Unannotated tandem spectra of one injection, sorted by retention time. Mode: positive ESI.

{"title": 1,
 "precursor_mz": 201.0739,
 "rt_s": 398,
 "mz": [178.057, 194.992, 199.070, 177.053, 177.091, 176.981, 149.007, 158.970, 165.093, 196.999, 150.062, 195.052, 186.093, 187.067, 173.081, 192.051, 190.066, 168.966],
 "height": [999, 358, 353, 228, 223, 201, 195, 179, 179, 174, 163, 152, 141, 136, 130, 130, 125, 109]}

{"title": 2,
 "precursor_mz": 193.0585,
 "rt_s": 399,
 "mz": [187.064, 178.055, 179.065, 190.066, 169.065, 170.043, 189.059, 187.039, 171.041, 146.035, 182.044, 152.029, 161.016, 161.039, 172.030, 184.085, 168.908, 140.035],
 "height": [999, 670, 316, 294, 171, 164, 152, 139, 114, 111, 98, 92, 92, 89, 89, 89, 85, 76]}

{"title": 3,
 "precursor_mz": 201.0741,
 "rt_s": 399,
 "mz": [178.058, 187.063, 201.072, 176.980, 169.060, 177.044, 158.973, 149.035, 199.079, 160.017, 194.994, 198.056, 131.998, 192.072, 190.075, 159.040, 158.069, 174.999],
 "height": [999, 994, 608, 575, 292, 273, 212, 207, 189, 170, 165, 137, 127, 127, 122, 118, 104, 104]}

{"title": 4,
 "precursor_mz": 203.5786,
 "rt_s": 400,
 "mz": [201.076, 178.057, 187.063, 190.066, 115.054, 169.060, 169.162, 192.067, 199.076, 171.985, 173.094, 148.039, 140.065, 172.958, 191.058, 180.054, 184.837, 186.061],
 "height": [999, 982, 915, 322, 172, 160, 124, 97, 97, 88, 82, 74, 71, 67, 67, 63, 61, 61]}

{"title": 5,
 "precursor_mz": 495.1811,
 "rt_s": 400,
 "mz": [267.101, 251.070, 269.080, 285.113, 268.104, 252.069, 270.084, 265.084, 184.072, 292.098, 246.118, 249.181, 283.106, 245.117, 247.121, 226.190, 430.493, 253.083],
 "height": [999, 566, 208, 206, 135, 110, 104, 64, 54, 54, 53, 51, 51, 43, 41, 40, 40, 39]}

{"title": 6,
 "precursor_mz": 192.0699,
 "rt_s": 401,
 "mz": [187.061, 178.057, 192.068, 161.058, 126.993, 169.156, 147.045, 131.046, 134.073, 140.031, 190.079, 106.994, 170.039],
 "height": [999, 962, 536, 475, 414, 402, 390, 353, 341, 305, 292, 219, 219]}

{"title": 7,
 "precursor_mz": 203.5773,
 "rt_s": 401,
 "mz": [201.073, 187.062, 190.066, 192.070, 160.048, 178.060, 199.067, 156.054, 169.050, 193.006, 147.115, 171.052, 158.154, 178.025, 179.070, 168.980, 183.033, 193.036],
 "height": [999, 819, 453, 336, 273, 253, 224, 205, 185, 175, 171, 166, 161, 156, 156, 151, 146, 136]}

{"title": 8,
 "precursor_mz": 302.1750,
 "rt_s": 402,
 "mz": [178.050, 302.179, 290.077, 220.098, 259.098, 242.908, 257.159, 135.059, 284.092, 173.059, 291.898, 223.107, 192.072, 184.083, 246.108, 214.092, 257.916, 186.871],
 "height": [999, 739, 272, 183, 170, 166, 160, 138, 128, 122, 112, 109, 106, 102, 102, 99, 96, 93]}

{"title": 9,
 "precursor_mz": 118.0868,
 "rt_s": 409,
 "mz": [118.087, 115.959],
 "height": [999, 46]}

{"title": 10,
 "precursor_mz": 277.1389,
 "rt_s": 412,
 "mz": [277.139, 156.037, 131.001, 149.015, 167.021, 191.021, 147.032, 93.070, 234.951, 252.956, 177.009, 81.069, 229.996, 158.996, 131.085, 117.021, 95.084, 98.975],
 "height": [999, 230, 55, 53, 29, 23, 21, 19, 14, 14, 13, 13, 13, 12, 11, 10, 10, 9]}

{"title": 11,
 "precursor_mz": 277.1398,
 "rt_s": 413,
 "mz": [277.140, 156.038, 131.003, 147.032, 165.042, 234.953, 196.116, 153.007, 93.069, 167.023, 191.028, 149.014, 211.989, 203.032, 172.911, 145.096, 188.973, 230.000],
 "height": [999, 259, 65, 50, 44, 35, 31, 29, 28, 25, 23, 23, 23, 22, 22, 21, 21, 21]}

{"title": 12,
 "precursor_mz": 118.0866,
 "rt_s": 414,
 "mz": [118.087, 76.925],
 "height": [999, 119]}

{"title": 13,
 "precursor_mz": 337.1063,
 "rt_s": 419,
 "mz": [337.103, 319.261, 299.902, 292.834, 311.913, 296.694, 229.066, 286.898, 315.081, 206.059, 259.090, 266.169, 298.362, 313.936, 133.103, 306.924, 164.109, 269.954],
 "height": [999, 179, 119, 106, 103, 95, 84, 84, 84, 76, 73, 73, 73, 71, 68, 68, 65, 65]}

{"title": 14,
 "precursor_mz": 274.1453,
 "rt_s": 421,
 "mz": [229.993, 131.004, 240.941, 149.018, 250.944, 95.088, 235.952, 250.016, 237.224, 176.051, 201.013, 95.949, 167.028, 211.025, 139.110, 209.984, 214.880, 246.953],
 "height": [999, 937, 609, 562, 531, 515, 500, 500, 484, 468, 437, 421, 421, 406, 390, 390, 390, 375]}

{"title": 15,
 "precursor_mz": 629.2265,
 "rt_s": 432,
 "mz": [629.225, 569.207, 570.205, 541.205, 441.194, 467.162, 481.152, 468.178, 571.197, 469.169, 597.188, 428.174, 543.217, 471.189, 524.207, 542.210, 598.204, 244.117],
 "height": [999, 603, 409, 323, 159, 147, 144, 136, 124, 102, 83, 71, 67, 65, 65, 65, 64, 62]}

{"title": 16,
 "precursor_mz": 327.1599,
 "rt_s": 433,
 "mz": [327.163, 325.229, 296.201, 281.169, 297.110, 198.065, 176.104, 236.970, 173.059, 315.083, 215.892, 271.095, 314.185, 120.080, 159.116, 95.016, 184.088, 239.072],
 "height": [999, 671, 370, 293, 217, 161, 150, 143, 133, 119, 112, 108, 105, 98, 98, 94, 94, 94]}

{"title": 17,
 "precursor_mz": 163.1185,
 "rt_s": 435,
 "mz": [163.117, 149.121, 148.098, 119.978, 135.082, 128.985, 150.125, 121.090, 144.993, 135.118],
 "height": [999, 168, 109, 102, 96, 86, 82, 79, 73, 69]}

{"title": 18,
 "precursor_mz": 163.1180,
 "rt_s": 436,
 "mz": [163.119, 149.120, 121.087, 149.101, 106.071, 141.080, 120.081, 113.053, 133.059, 144.093, 148.088, 93.058, 117.979, 134.099],
 "height": [999, 319, 164, 141, 126, 103, 100, 79, 76, 76, 70, 67, 62, 41]}

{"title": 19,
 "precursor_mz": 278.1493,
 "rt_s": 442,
 "mz": [278.147, 156.034, 254.939, 250.043, 168.029, 167.016, 216.969, 169.061, 95.090, 233.985, 189.049, 211.929, 229.097, 231.003, 177.003, 206.966, 131.001, 253.967],
 "height": [999, 172, 115, 101, 90, 88, 88, 85, 82, 82, 79, 79, 79, 77, 74, 74, 71, 68]}

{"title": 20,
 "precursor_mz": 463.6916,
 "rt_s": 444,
 "mz": [463.696, 335.258, 459.219, 130.052, 243.042, 84.045, 454.687, 447.682, 433.194, 285.100, 171.068, 399.162, 403.860, 252.094, 131.052, 417.176, 145.062, 399.658],
 "height": [999, 669, 611, 539, 379, 357, 259, 214, 205, 183, 170, 170, 170, 165, 161, 161, 156, 152]}

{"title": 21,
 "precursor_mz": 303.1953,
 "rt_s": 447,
 "mz": [250.940, 259.094, 295.910, 217.050, 279.959, 210.066, 133.102, 177.005, 290.076, 223.147, 249.115, 143.082, 153.068, 293.067, 186.048, 282.087, 208.914, 241.084],
 "height": [999, 655, 603, 568, 568, 534, 465, 431, 413, 396, 379, 362, 345, 327, 276, 276, 258, 258]}

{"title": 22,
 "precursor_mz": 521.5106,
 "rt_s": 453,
 "mz": [184.071, 507.501, 265.084, 382.176, 498.998, 498.498, 303.880, 494.489, 267.163, 406.851, 479.077, 197.106, 495.498, 510.195, 491.065, 425.830, 468.837, 297.045],
 "height": [999, 594, 362, 333, 333, 326, 282, 282, 275, 268, 268, 261, 253, 253, 246, 232, 232, 224]}

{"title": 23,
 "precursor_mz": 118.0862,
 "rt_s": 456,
 "mz": [118.088, 117.955, 118.119, 117.877],
 "height": [999, 104, 101, 80]}

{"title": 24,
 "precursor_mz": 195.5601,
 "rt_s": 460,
 "mz": [170.042, 193.059, 161.035, 174.971, 184.051, 179.047, 189.954, 159.035, 182.022, 152.125, 192.003, 164.042, 128.060, 180.987, 191.053, 113.942, 156.960, 173.901],
 "height": [999, 800, 389, 360, 143, 129, 121, 107, 107, 103, 103, 92, 77, 77, 77, 59, 59, 51]}

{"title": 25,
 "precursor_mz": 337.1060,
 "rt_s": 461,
 "mz": [337.103, 308.910, 315.677, 316.918, 319.992, 175.033, 326.945, 191.034, 201.852, 248.941, 307.006, 312.919, 303.173, 109.077, 309.829, 131.050, 135.109, 306.906],
 "height": [999, 142, 129, 119, 115, 112, 112, 96, 96, 89, 79, 76, 73, 69, 69, 66, 66, 66]}

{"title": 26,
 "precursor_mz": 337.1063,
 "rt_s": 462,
 "mz": [337.105, 308.905, 312.929, 131.001, 272.891, 197.131, 276.934, 119.080, 326.914, 295.903, 299.867, 323.980, 291.900, 310.910, 273.931, 299.974, 142.043, 275.065],
 "height": [999, 116, 116, 113, 107, 101, 88, 85, 85, 82, 82, 82, 79, 79, 75, 75, 72, 72]}

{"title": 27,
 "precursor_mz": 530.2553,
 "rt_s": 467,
 "mz": [189.055, 485.195, 486.198, 283.134, 203.068, 269.117, 530.251, 377.104, 255.102, 190.061, 363.089, 295.149, 229.087, 301.142, 448.170, 159.042, 432.777, 131.048],
 "height": [999, 891, 451, 323, 246, 139, 138, 133, 105, 103, 75, 70, 67, 67, 66, 64, 64, 63]}

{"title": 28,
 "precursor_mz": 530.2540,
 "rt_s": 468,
 "mz": [189.055, 485.194, 486.202, 283.132, 190.058, 255.105, 203.075, 487.210, 229.088, 309.148, 199.044, 212.180, 377.102, 159.041, 269.125, 363.093, 204.084, 301.153],
 "height": [999, 780, 316, 233, 144, 144, 138, 138, 92, 92, 90, 90, 84, 83, 75, 66, 63, 58]}

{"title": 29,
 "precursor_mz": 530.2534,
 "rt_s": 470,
 "mz": [189.055, 485.196, 486.198, 530.246, 190.061, 229.086, 187.044, 309.149, 484.846, 203.079, 131.046, 255.106, 288.886, 377.091, 283.136, 363.109, 396.183, 267.101],
 "height": [999, 914, 318, 261, 199, 176, 170, 151, 148, 145, 139, 139, 129, 123, 117, 117, 117, 104]}

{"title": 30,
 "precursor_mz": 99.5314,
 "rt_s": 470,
 "mz": [87.006, 79.018, 88.025, 97.028, 90.948],
 "height": [999, 423, 376, 329, 188]}

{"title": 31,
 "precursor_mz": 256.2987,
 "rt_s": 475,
 "mz": [252.950, 205.050, 217.049, 234.942, 229.049, 241.092, 202.026, 217.085, 183.089, 161.918, 225.054, 250.941, 211.124, 212.896, 231.059, 231.107, 229.090, 236.091],
 "height": [999, 570, 526, 508, 482, 473, 430, 394, 368, 298, 298, 289, 272, 254, 228, 219, 210, 202]}

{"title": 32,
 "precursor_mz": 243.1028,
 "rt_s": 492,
 "mz": [243.104, 189.054, 187.037, 201.053, 213.058, 212.089, 81.071, 213.095, 197.050, 115.052, 230.081, 159.041, 109.101, 198.050, 177.038, 222.942, 117.070, 239.043],
 "height": [999, 697, 384, 351, 264, 197, 159, 159, 154, 149, 149, 144, 135, 135, 130, 130, 125, 125]}

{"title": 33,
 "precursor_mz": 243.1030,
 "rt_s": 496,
 "mz": [243.104, 189.058, 131.050, 187.043, 186.036, 223.166, 175.040, 196.117, 158.077, 205.020, 230.926, 161.055, 181.015, 225.086, 233.115, 201.990, 109.066, 200.204],
 "height": [999, 483, 280, 261, 169, 135, 132, 108, 95, 92, 89, 86, 86, 86, 86, 83, 77, 74]}

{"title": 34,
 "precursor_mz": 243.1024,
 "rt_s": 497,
 "mz": [189.056, 243.102, 131.050, 173.056, 200.206, 86.095, 163.147, 203.079, 168.108, 203.036, 223.930, 167.025, 230.931, 137.879, 236.996, 168.081, 187.045, 175.034],
 "height": [999, 896, 452, 237, 197, 139, 139, 134, 130, 130, 130, 121, 121, 116, 116, 112, 112, 107]}

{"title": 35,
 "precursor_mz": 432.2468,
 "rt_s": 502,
 "mz": [432.250, 293.138, 367.188, 251.098, 398.872, 307.007, 419.838, 400.857, 159.037, 186.932, 300.887, 424.866, 387.353, 317.181, 360.199, 127.038, 304.363, 366.096],
 "height": [999, 333, 249, 218, 186, 178, 178, 164, 151, 151, 151, 146, 142, 133, 133, 124, 124, 120]}

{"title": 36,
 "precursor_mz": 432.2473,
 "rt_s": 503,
 "mz": [432.247, 247.089, 229.085, 349.175, 367.186, 287.113, 157.004, 374.855, 335.252, 183.075, 411.139, 368.872, 381.701, 403.029, 420.984, 327.880, 368.990, 380.839],
 "height": [999, 129, 127, 127, 110, 90, 88, 87, 85, 71, 65, 62, 62, 62, 60, 58, 55, 55]}

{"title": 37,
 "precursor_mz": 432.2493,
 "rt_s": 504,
 "mz": [432.244, 421.231, 429.317, 367.171, 269.106, 406.960, 430.330, 293.134, 189.985, 413.958, 229.075, 317.165, 385.190, 398.910, 323.388, 333.184, 404.973, 327.341],
 "height": [999, 292, 274, 270, 204, 196, 196, 192, 189, 181, 174, 159, 152, 152, 141, 141, 137, 133]}

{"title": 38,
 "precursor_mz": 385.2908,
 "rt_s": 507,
 "mz": [385.291, 361.066, 95.024, 295.076, 276.077, 272.892, 366.869, 165.070, 343.026, 366.323, 319.380, 365.256, 313.113, 360.892, 277.076, 336.879, 183.102, 267.945],
 "height": [999, 127, 75, 72, 66, 62, 62, 60, 60, 60, 58, 56, 54, 54, 52, 48, 46, 46]}

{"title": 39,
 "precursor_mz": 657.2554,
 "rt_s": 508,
 "mz": [657.256, 597.233, 598.233, 599.237, 569.243, 441.193, 469.174, 467.173, 497.187, 468.179, 442.191, 496.172, 629.255, 481.155, 482.162, 600.227, 471.184, 443.184],
 "height": [999, 581, 343, 203, 202, 136, 128, 122, 107, 87, 79, 79, 71, 64, 63, 61, 55, 53]}

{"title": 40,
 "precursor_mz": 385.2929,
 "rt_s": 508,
 "mz": [385.297, 310.098, 359.085, 328.875, 305.084, 307.891, 361.075, 348.985, 358.865, 157.040, 317.090, 303.038, 375.448, 81.032, 285.264, 223.095, 249.079, 304.965],
 "height": [999, 178, 161, 135, 121, 118, 114, 111, 111, 104, 104, 98, 94, 84, 84, 81, 81, 81]}

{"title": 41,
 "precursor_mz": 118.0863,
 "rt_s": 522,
 "mz": [118.087, 78.983],
 "height": [999, 107]}

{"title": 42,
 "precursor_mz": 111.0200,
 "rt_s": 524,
 "mz": [97.009, 87.007, 106.018, 78.000, 103.941, 108.018, 98.009, 99.012, 97.026, 78.998],
 "height": [999, 916, 832, 599, 566, 566, 483, 483, 466, 416]}

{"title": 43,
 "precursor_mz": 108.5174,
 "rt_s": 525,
 "mz": [87.006, 105.018],
 "height": [999, 999]}

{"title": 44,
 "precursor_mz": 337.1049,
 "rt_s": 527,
 "mz": [337.107, 167.045, 227.904, 289.906, 293.147, 119.085, 298.900, 326.923, 335.031, 197.163, 201.050, 318.101, 243.171, 300.901, 312.917, 334.891, 82.946, 264.035],
 "height": [999, 182, 137, 126, 119, 98, 95, 91, 91, 88, 84, 81, 77, 77, 74, 70, 67, 67]}

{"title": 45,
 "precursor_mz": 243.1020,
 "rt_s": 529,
 "mz": [243.104, 189.055, 201.047, 192.940, 107.087, 85.091, 167.086, 203.075, 167.023, 219.082, 237.072, 213.050, 131.046, 190.041, 84.960, 133.075, 222.933, 238.911],
 "height": [999, 779, 219, 205, 149, 145, 126, 126, 121, 121, 121, 117, 112, 107, 103, 98, 98, 98]}

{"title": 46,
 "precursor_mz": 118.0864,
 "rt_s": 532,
 "mz": [118.086, 76.928],
 "height": [999, 143]}

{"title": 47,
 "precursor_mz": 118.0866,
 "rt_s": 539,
 "mz": [118.088, 97.999, 76.930],
 "height": [999, 64, 45]}

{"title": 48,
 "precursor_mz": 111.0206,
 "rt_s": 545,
 "mz": [97.009, 96.008, 98.008, 87.003, 88.002, 106.012, 88.065, 111.022],
 "height": [999, 532, 415, 389, 370, 221, 169, 162]}

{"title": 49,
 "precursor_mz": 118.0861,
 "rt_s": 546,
 "mz": [118.086, 117.982, 117.961],
 "height": [999, 65, 55]}

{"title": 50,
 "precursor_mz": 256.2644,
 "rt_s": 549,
 "mz": [256.266, 252.949, 205.050, 217.052, 213.103, 243.064, 203.140, 207.054, 116.113, 227.081, 229.051, 81.070, 189.059, 217.925, 232.989, 108.933, 216.069, 128.110],
 "height": [999, 342, 240, 189, 159, 132, 117, 114, 111, 105, 102, 99, 99, 99, 93, 90, 87, 84]}

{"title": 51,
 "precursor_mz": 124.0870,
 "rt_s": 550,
 "mz": [124.085, 118.034, 116.971, 100.032],
 "height": [999, 97, 80, 60]}

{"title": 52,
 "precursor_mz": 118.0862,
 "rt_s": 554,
 "mz": [118.087, 94.944],
 "height": [999, 75]}

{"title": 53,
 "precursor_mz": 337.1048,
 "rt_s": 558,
 "mz": [337.107, 257.946, 286.895, 308.168, 315.106, 164.942, 241.880, 152.071, 217.940, 294.902, 335.090, 335.133, 220.932, 238.902, 133.101, 311.003, 319.154, 326.916],
 "height": [999, 99, 99, 99, 99, 86, 82, 79, 79, 79, 73, 73, 69, 69, 66, 66, 66, 66]}

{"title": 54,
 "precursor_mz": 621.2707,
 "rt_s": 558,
 "mz": [621.271, 428.347, 437.841, 548.237, 593.268, 473.517, 567.538, 446.204, 181.052, 542.226, 238.818, 288.923, 432.197, 521.292, 538.869, 436.044, 472.830, 491.218],
 "height": [999, 134, 105, 99, 97, 94, 86, 78, 75, 75, 72, 70, 70, 70, 70, 67, 67, 67]}

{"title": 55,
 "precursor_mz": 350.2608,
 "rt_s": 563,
 "mz": [350.258, 313.279, 331.291, 239.238, 131.826, 329.173, 303.054, 150.005, 313.157, 292.349, 112.031, 208.070, 236.141, 309.883, 329.862, 223.082, 314.284, 250.935],
 "height": [999, 659, 443, 412, 381, 360, 350, 340, 340, 330, 319, 309, 309, 309, 309, 299, 299, 278]}

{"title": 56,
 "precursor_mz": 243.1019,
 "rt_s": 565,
 "mz": [189.055, 243.104, 173.063, 210.088, 201.059, 190.061, 176.991, 240.933, 128.066, 211.085, 229.094, 131.047, 107.086, 195.231, 187.041, 159.048, 184.085, 165.066],
 "height": [999, 659, 493, 291, 278, 257, 222, 222, 208, 194, 194, 187, 180, 173, 166, 153, 125, 118]}

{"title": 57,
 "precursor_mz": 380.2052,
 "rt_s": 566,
 "mz": [380.202, 299.121, 281.110, 313.140, 335.191, 299.095, 300.116, 133.100, 263.092, 175.033, 376.352, 339.865, 85.028, 307.898, 370.035, 91.040, 334.901, 250.089],
 "height": [999, 588, 303, 161, 140, 124, 115, 103, 87, 85, 80, 76, 73, 73, 73, 71, 62, 60]}

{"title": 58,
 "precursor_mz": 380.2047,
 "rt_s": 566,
 "mz": [380.203, 299.118, 313.142, 281.110, 335.188, 257.086, 263.094, 171.032, 357.918, 257.069, 300.124, 340.412, 336.195, 274.900, 177.008, 346.391, 331.388, 120.094],
 "height": [999, 219, 155, 115, 89, 73, 69, 66, 61, 60, 60, 57, 55, 50, 48, 47, 46, 45]}

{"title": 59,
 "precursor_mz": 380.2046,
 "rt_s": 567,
 "mz": [380.204, 299.120, 281.104, 313.145, 257.086, 335.185, 300.120, 281.178, 185.062, 371.656, 326.917, 314.146, 281.064, 350.825, 241.091, 336.913, 343.862, 374.209],
 "height": [999, 269, 229, 225, 155, 144, 98, 86, 78, 78, 74, 72, 70, 70, 64, 64, 64, 64]}

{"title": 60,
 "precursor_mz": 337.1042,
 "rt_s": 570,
 "mz": [337.108, 265.085, 297.902, 175.102, 234.033, 262.904, 308.181, 212.065, 256.881, 259.104, 303.055, 289.911, 324.121, 229.101, 312.936, 319.224, 292.020, 238.767],
 "height": [999, 190, 145, 120, 103, 99, 99, 91, 91, 91, 91, 87, 74, 66, 66, 54, 50, 45]}

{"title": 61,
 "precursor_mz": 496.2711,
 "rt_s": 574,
 "mz": [487.270, 487.774, 496.275, 317.185, 350.169, 265.089, 487.743, 488.255, 488.771, 327.818, 335.186, 107.085, 480.385, 145.100, 221.105, 406.236, 319.374, 337.198],
 "height": [999, 501, 283, 227, 188, 175, 132, 126, 126, 114, 114, 111, 111, 105, 105, 105, 98, 98]}

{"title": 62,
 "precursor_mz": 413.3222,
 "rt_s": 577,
 "mz": [413.323, 83.023, 198.972, 370.887, 274.914, 205.197, 337.203, 349.141, 394.738, 393.343, 169.104, 394.360, 383.912, 396.146, 411.270, 388.878, 411.121, 199.147],
 "height": [999, 111, 91, 87, 84, 81, 81, 81, 81, 77, 74, 74, 71, 71, 71, 67, 67, 64]}

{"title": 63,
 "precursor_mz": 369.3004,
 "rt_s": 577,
 "mz": [369.300, 338.888, 299.888, 215.788, 345.918, 291.858, 345.063, 240.926, 338.701, 209.754, 328.150, 308.906, 350.059, 367.008, 263.005, 229.122, 298.240, 202.023],
 "height": [999, 103, 68, 64, 64, 60, 53, 45, 43, 41, 41, 38, 38, 38, 36, 34, 34, 32]}

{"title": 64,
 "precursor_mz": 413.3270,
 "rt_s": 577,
 "mz": [413.328, 358.223, 314.387, 296.194, 370.871, 401.124, 179.141, 185.046, 372.674, 81.069, 140.003, 386.124, 116.982, 355.697, 383.808, 390.207, 175.134, 336.850],
 "height": [999, 149, 133, 124, 124, 109, 99, 99, 99, 93, 90, 90, 87, 87, 87, 87, 81, 81]}

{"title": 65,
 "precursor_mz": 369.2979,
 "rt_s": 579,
 "mz": [369.298, 350.382, 353.383, 229.078, 326.955, 359.866, 133.099, 183.114, 120.032, 281.932, 302.918, 303.013, 344.876, 358.900, 360.370, 147.114, 270.926, 332.862],
 "height": [999, 126, 88, 82, 82, 82, 77, 77, 71, 71, 71, 71, 71, 66, 66, 60, 60, 60]}

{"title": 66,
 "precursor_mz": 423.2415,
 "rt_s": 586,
 "mz": [423.241, 367.185, 284.130, 288.950, 359.061, 285.107, 352.888, 377.845, 368.180, 249.903, 167.150, 243.006, 378.812, 410.870, 93.072, 344.870, 415.850, 177.009],
 "height": [999, 163, 128, 126, 126, 120, 114, 114, 103, 97, 94, 91, 91, 91, 80, 80, 80, 74]}

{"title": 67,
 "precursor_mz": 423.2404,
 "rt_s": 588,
 "mz": [423.244, 317.181, 382.205, 269.106, 349.165, 346.199, 286.090, 367.177, 139.997, 285.094, 335.254, 421.310, 289.882, 331.151, 338.887, 377.381, 335.191, 119.079],
 "height": [999, 306, 263, 228, 215, 190, 177, 177, 159, 159, 146, 142, 138, 138, 138, 129, 121, 116]}

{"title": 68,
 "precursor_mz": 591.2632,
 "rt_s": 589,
 "mz": [591.261, 487.252, 532.241, 473.235, 531.240, 459.214, 458.247, 488.253, 460.256, 474.250, 349.144, 416.199, 447.241, 460.190, 232.138, 415.195, 533.265, 589.303],
 "height": [999, 104, 71, 68, 68, 57, 46, 45, 39, 33, 30, 27, 27, 25, 23, 22, 22, 22]}

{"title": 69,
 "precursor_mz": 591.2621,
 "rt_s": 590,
 "mz": [591.261, 487.250, 531.236, 532.243, 473.243, 488.253, 472.228, 589.246, 533.256, 488.286, 459.252, 443.223, 460.262, 503.238, 474.244, 485.242, 444.208, 489.240],
 "height": [999, 105, 80, 68, 51, 36, 34, 33, 31, 22, 22, 18, 17, 17, 16, 16, 16, 15]}

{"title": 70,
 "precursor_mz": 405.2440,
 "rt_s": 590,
 "mz": [189.056, 405.248, 255.100, 163.156, 203.074, 121.101, 242.906, 269.118, 309.146, 171.047, 186.876, 131.049, 356.839, 323.060, 329.888, 262.127, 134.106, 274.074],
 "height": [999, 488, 403, 336, 237, 179, 179, 179, 175, 161, 161, 148, 139, 134, 134, 130, 125, 125]}

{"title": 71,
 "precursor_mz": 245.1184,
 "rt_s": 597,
 "mz": [245.121, 189.055, 221.160, 212.152, 162.034, 155.960, 220.224, 143.084, 225.902, 93.999, 190.058, 226.893, 131.049, 228.901, 221.118, 183.023, 168.045, 220.958],
 "height": [999, 354, 267, 238, 98, 87, 87, 77, 77, 74, 74, 74, 71, 69, 66, 61, 58, 58]}

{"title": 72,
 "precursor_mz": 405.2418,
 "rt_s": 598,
 "mz": [255.102, 269.120, 189.054, 163.152, 295.134, 405.245, 281.116, 161.134, 203.072, 256.105, 242.891, 244.100, 131.052, 349.174, 243.099, 270.135, 271.132, 309.148],
 "height": [999, 597, 487, 449, 394, 367, 337, 227, 227, 224, 131, 131, 129, 129, 126, 118, 115, 115]}

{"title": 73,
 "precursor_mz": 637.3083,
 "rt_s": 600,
 "mz": [637.310, 581.250, 337.022, 582.243, 525.188, 393.081, 147.119, 526.189, 338.022, 469.114, 146.111, 151.013, 413.059, 610.782, 327.895, 281.082, 595.430, 597.025],
 "height": [999, 375, 105, 105, 100, 53, 48, 34, 33, 28, 24, 24, 24, 22, 22, 20, 19, 19]}

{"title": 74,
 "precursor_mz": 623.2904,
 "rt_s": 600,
 "mz": [623.288, 605.275, 477.224, 531.239, 550.262, 551.271, 559.220, 407.225, 578.349, 459.249, 489.234, 291.192, 475.214, 462.203, 470.210, 503.244, 485.222, 489.195],
 "height": [999, 212, 116, 106, 103, 95, 82, 70, 69, 67, 66, 65, 62, 60, 57, 57, 54, 53]}

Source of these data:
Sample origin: Citrus sinensis
MS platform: maXis 4G
Preparation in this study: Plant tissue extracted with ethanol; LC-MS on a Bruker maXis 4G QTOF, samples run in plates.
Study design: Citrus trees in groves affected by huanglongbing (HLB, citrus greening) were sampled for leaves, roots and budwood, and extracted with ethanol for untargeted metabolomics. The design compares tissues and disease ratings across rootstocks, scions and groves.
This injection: health: Survivor; strain: Parson Brown; hlb disease rating: 2; material: Leaf; genotype: rootstock: Sour Orange
Dataset: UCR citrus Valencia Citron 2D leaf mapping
